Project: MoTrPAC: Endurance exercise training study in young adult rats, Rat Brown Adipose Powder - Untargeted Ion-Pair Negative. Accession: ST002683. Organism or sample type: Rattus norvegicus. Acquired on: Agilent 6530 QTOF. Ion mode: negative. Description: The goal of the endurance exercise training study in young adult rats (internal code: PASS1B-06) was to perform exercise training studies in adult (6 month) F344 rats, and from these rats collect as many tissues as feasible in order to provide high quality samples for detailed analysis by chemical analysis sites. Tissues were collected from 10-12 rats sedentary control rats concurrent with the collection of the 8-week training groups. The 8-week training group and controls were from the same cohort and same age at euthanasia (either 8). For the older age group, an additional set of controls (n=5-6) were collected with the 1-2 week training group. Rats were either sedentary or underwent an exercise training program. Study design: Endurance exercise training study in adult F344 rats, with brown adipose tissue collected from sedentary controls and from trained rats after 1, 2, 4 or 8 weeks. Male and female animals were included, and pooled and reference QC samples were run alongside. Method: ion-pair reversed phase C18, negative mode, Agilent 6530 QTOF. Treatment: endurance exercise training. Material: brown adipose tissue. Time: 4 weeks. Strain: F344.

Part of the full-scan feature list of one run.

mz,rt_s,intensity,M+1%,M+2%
200.955,469,3.5e3,-,-
451.002,469,3.2e3,-,-
343.999,470,5.3e3,-,-
429.016,470,2.8e3,-,-
348.964,470,2.4e3,-,-
253.969,471,6.6e3,-,-
168.991,471,5.7e3,-,-
360.971,471,4.8e3,-,-
250.994,471,2.8e3,-,-
96.970,472,8.3e3,-,-
338.992,472,3.2e3,-,-
82.954,473,3.5e3,-,-
515.009,474,1.2e4,21,-
583.058,474,7.5e3,23,-
449.057,474,7.0e3,-,-
511.036,474,5.6e3,22,-
527.960,474,2.5e3,-,-
839.041,475,9.6e3,-,-
861.024,475,5.7e3,29,14
78.960,475,4.5e3,-,-
280.023,475,4.4e3,-,-
1163.079,475,4.3e3,56,-
1185.057,475,3.6e3,37,-
1031.031,475,3.3e3,54,-
553.047,475,2.9e3,-,-
599.985,475,2.7e3,-,-
745.031,475,2.4e3,-,-
754.024,476,1.2e4,23,-
386.024,476,1.1e4,-,-
427.013,476,9.7e3,16,-
429.988,476,7.8e3,25,-
503.000,476,7.2e3,15,-
1009.048,476,7.2e3,43,-
486.967,476,6.2e3,-,-
748.006,476,5.6e3,43,15
438.970,476,5.1e3,-,-
481.017,476,4.9e3,-,-
302.003,476,4.6e3,-,-
691.027,476,4.1e3,-,-
441.945,476,3.5e3,-,-
767.022,476,3.3e3,-,-
211.001,476,3.1e3,-,-
1094.023,476,3.1e3,-,-
520.974,476,3.0e3,-,-
483.991,476,2.8e3,42,-
789.003,476,2.6e3,-,-
508.951,476,2.4e3,-,-
423.971,477,9.0e3,-,-
492.983,477,8.3e3,-,-
442.986,477,3.7e3,-,-
1100.043,477,3.5e3,-,-
769.990,477,3.2e3,-,-
509.016,477,3.0e3,-,-
524.982,477,2.9e3,-,-
789.075,478,3.5e3,39,23
832.982,478,2.8e3,-,-
1019.051,481,3.6e3,54,-
1056.040,481,3.6e3,49,-
1041.032,481,3.1e3,-,-
234.960,481,3.0e3,-,-
96.963,481,2.9e3,-,-
380.983,481,2.9e3,-,-
708.018,481,2.8e3,-,-
1034.061,482,4.7e3,32,-
516.998,482,4.0e3,17,-
370.043,482,3.8e3,-,-
434.041,482,3.6e3,27,-
1087.022,482,3.5e3,-,-
801.989,482,3.1e3,-,-
376.093,482,2.8e3,-,-
795.973,482,2.8e3,-,-
59.010,482,2.5e3,-,-
141.007,482,2.4e3,-,-
1065.042,483,9.6e3,-,-
368.996,483,8.8e3,23,-
1102.031,483,8.5e3,48,-
1066.059,483,4.8e3,-,-
459.988,483,3.8e3,-,-
447.951,483,3.8e3,-,-
1097.060,483,3.5e3,-,-
78.953,483,3.1e3,-,-
306.055,483,3.0e3,-,-
607.028,483,2.4e3,-,-
453.968,483,2.4e3,-,-
816.999,484,6.6e3,-,-
810.983,484,5.0e3,34,-
832.009,484,3.6e3,-,-
1065.576,484,3.3e3,-,-
450.993,484,2.4e3,-,-
525.989,487,3.1e3,-,-
532.008,487,3.1e3,-,-
510.979,487,2.4e3,-,-
448.027,487,2.4e3,-,-
214.181,489,4.4e3,-,-
381.009,490,3.6e3,-,-
383.983,492,2.4e3,-,-
219.977,493,5.2e3,-,-
225.926,497,4.8e3,-,-
306.049,497,2.4e3,-,-
161.914,498,4.7e3,-,-
